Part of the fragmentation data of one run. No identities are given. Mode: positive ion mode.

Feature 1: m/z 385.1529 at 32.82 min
73.0831:26.0
90.9901:17.5
149.0081:18.2
151.0080:13.0
167.0100:25.4
169.0481:11.4
221.0390:12.9
222.0540:13.6
222.9780:26.8
225.0360:59.7
225.9690:21.9
226.9540:100.0
229.0371:10.9
239.0051:30.4
240.1420:10.0
241.1470:40.2
245.9600:9.1
297.1081:15.0
298.2150:8.8
298.9610:18.3
301.0860:20.0
359.0630:7.3

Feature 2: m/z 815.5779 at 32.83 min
88.0031:24.2
104.9720:8.1
183.9250:100.0
264.2711:5.1
797.7490:4.9

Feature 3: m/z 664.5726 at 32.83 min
395.1600:4.7
439.2310:12.8
440.2461:12.8
495.3310:40.4
496.3260:100.0
498.8700:5.2
540.9520:6.3
551.3640:21.0
552.3730:88.3
607.3730:4.9
608.5161:48.6
647.4561:25.8

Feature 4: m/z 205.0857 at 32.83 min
57.0771:37.3
66.9530:30.2
68.9980:19.9
71.9030:28.8
84.0130:22.6
84.9281:20.6
108.0350:28.8
114.8640:25.2
118.0460:36.5
118.9120:30.0
121.0221:30.6
122.1230:44.2
124.0301:44.7
131.9900:20.7
132.8641:26.7
135.1591:33.1
148.8860:72.9
149.9420:100.0
164.1000:38.1
178.0600:82.3
187.8080:23.1
188.1300:29.9

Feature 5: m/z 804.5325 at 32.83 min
86.0911:14.3
147.0271:18.4
184.0090:61.1
184.9760:11.4
186.0791:5.6
495.2850:6.2
551.4020:7.2
599.5240:10.7
621.5570:100.0
680.6800:5.7
745.5290:40.1

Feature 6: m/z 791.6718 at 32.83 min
86.0870:6.7
184.0251:100.0
185.0320:18.9
185.9671:14.3
314.3221:38.9
608.5430:5.4
774.3851:7.7

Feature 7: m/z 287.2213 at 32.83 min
54.9280:9.5
56.9890:14.8
62.9360:9.7
68.9230:29.6
73.0530:11.3
85.1101:10.5
95.1211:9.1
99.0250:100.0
109.0610:10.6
111.1500:43.7
117.0740:8.6
125.0981:18.6
133.0391:10.8
161.0940:24.8
162.0900:10.6
163.1160:9.5
171.0041:15.0
175.0771:8.8
213.2610:11.2
227.0800:9.0
269.1220:19.4
270.9720:12.0

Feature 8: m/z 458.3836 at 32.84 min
56.9460:4.9
71.1040:10.5
85.0451:4.5
88.0110:6.1
109.0860:15.9
121.1080:7.7
127.1330:100.0
133.0951:5.2
139.0880:5.5
152.9940:12.3
181.1340:31.8
185.0720:9.5
198.9520:10.8
203.0780:47.9
308.2390:33.6
315.1591:9.0

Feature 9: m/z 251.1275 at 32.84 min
56.9800:11.7
58.9440:100.0
81.0380:4.2
94.9640:14.0
98.9630:24.9
109.1221:5.1
120.0461:4.2
148.9930:27.7
152.9790:10.1
195.1800:4.8
233.1570:14.1

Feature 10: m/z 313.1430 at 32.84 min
56.9131:27.6
68.9731:18.0
71.0540:28.5
81.0490:34.9
82.0711:9.1
83.1050:7.2
91.0500:27.5
92.0451:15.3
93.0790:12.5
95.1010:10.5
97.0460:16.1
111.0991:10.5
121.0950:50.6
139.1060:100.0
149.0840:36.6
149.8550:8.8
150.9920:9.0
185.1670:23.8
203.1290:67.3
225.0970:20.0
226.1230:36.2
227.1030:11.3

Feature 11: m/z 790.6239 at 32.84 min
86.0890:4.6
184.0370:100.0
185.0060:23.2
186.0940:10.4
731.5500:5.0

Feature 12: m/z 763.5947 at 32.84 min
184.0870:100.0
185.0390:37.7
185.8010:5.6
186.1620:16.6

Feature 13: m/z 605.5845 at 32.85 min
66.9090:5.9
69.0640:10.6
81.0630:10.9
83.0640:8.8
95.1141:21.8
97.1270:19.6
109.0290:12.3
123.1620:6.2
151.1791:4.4
264.1540:11.4
265.1950:17.2
272.3390:5.2
298.9570:4.6
299.3311:90.9
346.3580:100.0
570.6100:71.9
587.4651:4.3

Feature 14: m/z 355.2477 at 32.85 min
56.9811:18.6
71.0540:4.7
72.9930:65.7
81.0630:4.3
91.0011:61.9
95.1161:5.6
165.0480:6.2
221.1230:4.1
249.0950:13.0
267.1171:12.7
268.9091:19.1
277.2010:5.8
285.0771:100.0
337.2160:4.6

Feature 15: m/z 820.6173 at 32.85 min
86.0400:5.4
184.0591:100.0
185.0860:8.0
186.0480:7.1
761.5910:12.9
820.6170:13.3

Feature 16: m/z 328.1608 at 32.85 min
56.9431:9.5
73.0810:9.5
89.9550:4.3
91.0420:6.8
99.0270:17.6
221.0390:72.0
225.0011:43.6
232.9150:4.1
233.9260:7.4
238.0750:5.2
238.9700:100.0

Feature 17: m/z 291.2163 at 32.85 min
56.9260:94.2
58.9200:25.5
81.0100:31.7
82.9870:38.5
84.9170:36.0
94.9751:55.0
105.0310:46.1
107.1290:28.2
120.9720:97.2
122.9960:44.9
133.0810:28.8
134.9371:39.3
137.1391:30.6
147.0891:28.8
149.0061:31.2
161.0660:42.4
179.1091:27.0
189.1160:24.5
196.9710:59.0
213.1790:28.9
231.1510:51.4
273.3380:100.0

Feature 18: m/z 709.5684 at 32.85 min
184.0260:5.0
495.2740:4.1
527.3821:5.2
541.3181:7.9
597.4540:85.0
597.9660:5.2
653.5830:100.0

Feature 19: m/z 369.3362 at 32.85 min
57.0040:4.1
73.0040:7.6
91.0230:5.4
109.0820:5.0
147.1430:6.4
149.0231:96.3
167.0381:82.8
225.1060:6.8
281.0730:20.3
283.0530:6.5
298.9960:100.0
327.1151:28.2

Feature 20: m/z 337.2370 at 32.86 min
56.9490:31.4
66.9920:14.0
68.9850:20.9
81.0800:19.5
83.0911:11.6
84.8960:11.3
87.0531:15.6
109.1060:14.6
119.0340:10.1
123.1390:18.9
135.0770:12.6
137.0511:8.5
142.0931:8.4
165.0220:10.6
188.9410:10.9
221.1210:46.6
249.1940:40.5
277.2061:27.0
281.1711:11.9
295.2401:9.4
309.0540:12.1
337.2331:100.0

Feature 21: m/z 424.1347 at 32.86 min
56.9190:8.9
82.9550:4.0
85.0710:4.1
95.0540:6.2
99.0560:100.0
101.0170:5.6
142.0651:4.2
142.8640:5.2
144.9531:4.2
177.2161:6.8
202.0970:6.0
239.2861:5.1
352.0510:8.1
353.9940:13.0
368.3961:4.5
382.0170:6.1

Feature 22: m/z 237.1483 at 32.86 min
54.9980:38.4
57.0210:100.0
58.9870:90.3
69.0590:56.3
81.0021:80.1
95.0430:82.9
97.0410:38.3
103.0820:34.5
105.0891:41.6
107.0141:54.9
109.0850:41.5
121.1460:60.0
122.9830:32.5
135.0470:74.2
149.0830:47.2
159.0111:36.0
161.0951:49.1
177.1340:42.0
179.1600:33.1
181.0611:53.3
219.0510:44.0
220.1071:75.4

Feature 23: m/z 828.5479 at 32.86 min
86.0500:5.5
146.9640:4.7
184.0181:78.5
184.9880:6.7
252.2370:17.8
264.3141:100.0
282.3330:10.8
384.4050:4.1
618.6730:10.7
630.7590:46.2
632.7570:8.6
645.5360:24.9
648.6860:15.7
769.5281:7.0

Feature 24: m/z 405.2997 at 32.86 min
56.9651:91.2
71.0690:63.9
80.9450:27.2
85.0460:28.3
109.0360:22.9
148.9691:100.0
167.0400:49.0
184.1410:29.1
202.0140:54.2
223.0880:39.4
225.1560:42.4
226.0740:58.9
226.8560:76.2
228.0271:47.3
240.0281:43.6
242.0640:46.9
296.1290:30.3
297.1080:59.7
298.1430:42.5
301.0040:22.8
302.1771:33.2
387.2031:26.4

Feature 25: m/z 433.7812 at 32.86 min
74.8910:5.7
80.9730:4.5
83.9320:4.6
99.0490:100.0
102.1020:17.2
123.1040:21.9
184.0860:11.4
202.0860:44.7
208.9570:4.2
211.1260:14.6
212.8950:6.9
234.1331:10.4
248.9571:4.0
284.1940:6.7
284.7761:17.7
322.9720:11.3
334.8310:41.1
384.6631:5.2

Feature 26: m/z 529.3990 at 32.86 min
86.1080:4.8
102.1050:10.1
104.1141:72.9
184.0621:100.0
511.3870:16.0

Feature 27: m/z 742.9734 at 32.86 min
86.0430:5.1
183.9980:100.0
383.8490:6.9
411.6940:6.0
412.0180:4.1
469.2600:8.5
495.7150:5.9
510.9340:17.5
524.7860:5.9
529.6531:4.2
537.8680:15.8
538.4360:6.2
619.6281:18.6
620.1990:7.2

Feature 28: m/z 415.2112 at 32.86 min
73.0820:4.9
91.0170:7.7
119.0670:100.0
120.0551:56.1
128.9560:5.4
344.8520:4.2
346.0510:8.2

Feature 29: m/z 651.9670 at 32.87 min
264.1910:16.4
265.3240:29.2
266.2720:19.8
356.0470:5.2
383.4210:5.4
383.8800:17.9
398.9191:11.9
400.0550:10.1
424.9370:5.7
425.8040:37.8
440.7410:15.1
467.7500:18.0
468.1030:26.2
482.8200:25.3
508.9311:5.3
509.9060:53.0
510.7501:6.4
524.9020:56.3
551.9481:100.0
552.4160:6.5
556.8700:6.3
583.9641:27.9

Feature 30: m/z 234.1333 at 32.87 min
54.9650:18.5
56.9680:14.2
71.0500:6.0
83.0861:18.7
84.9741:7.4
89.0240:13.7
101.1080:15.0
110.1010:5.1
111.0151:66.0
122.1371:7.9
129.1061:11.3
147.0511:6.1
155.0370:89.8
173.0780:100.0
174.1450:4.8
178.0150:19.4
192.1440:6.0
198.9250:9.0
199.2460:8.0
206.0411:11.0
216.1111:4.7
217.0880:88.5

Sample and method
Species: Homo sapiens
Acquired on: Orbitrap Eclipse
This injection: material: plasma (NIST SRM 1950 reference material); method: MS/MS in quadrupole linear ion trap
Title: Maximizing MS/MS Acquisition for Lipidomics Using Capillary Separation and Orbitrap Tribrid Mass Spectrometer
